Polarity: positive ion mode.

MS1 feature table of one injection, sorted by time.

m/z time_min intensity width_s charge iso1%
339.049 4.47 9.1e0 6 - -
736.686 4.48 1.6e1 4 3 137
156.963 4.49 8.1e0 5 - -
139.029 4.49 8.1e0 6 - -
248.969 4.50 9.1e0 4 - -
496.173 4.52 3.0e1 2 - -
772.138 4.52 1.3e1 4 - -
235.170 4.52 8.1e0 5 - -
110.019 4.53 1.2e1 7 - -
143.957 4.53 6.9e0 7 - -
564.303 4.54 1.6e1 4 - -
617.107 4.54 7.1e0 6 - -
567.121 4.56 6.1e0 4 - -
715.078 4.57 2.7e1 4 - -
186.952 4.57 3.2e1 5 - -
145.934 4.57 8.6e0 2 - -
158.002 4.58 1.3e1 6 - -
130.011 4.58 7.1e0 5 - -
182.967 4.58 6.1e0 4 - -
434.100 4.59 2.8e1 3 - -
115.968 4.59 1.2e1 10 - -
171.993 4.60 1.2e1 6 - -
787.132 4.61 4.5e1 4 - -
100.512 4.61 9.5e0 8 - -
186.956 4.63 3.1e1 5 - -
141.961 4.63 3.7e1 23 - -
159.968 4.63 1.3e1 3 - -
611.123 4.65 1.5e1 6 - -
139.993 4.65 8.1e0 5 - -
409.084 4.66 2.8e1 4 - -
193.084 4.66 2.6e1 3 - -
112.021 4.66 1.5e1 8 - -
102.097 4.66 7.1e0 14 - -
669.112 4.67 4.5e1 3 - -
316.044 4.67 8.1e0 4 - -
521.154 4.68 3.6e1 4 - -
594.103 4.68 2.6e1 3 - -
369.094 4.68 1.7e1 3 - -
554.196 4.68 1.2e1 3 - -
169.979 4.68 1.4e1 10 - -
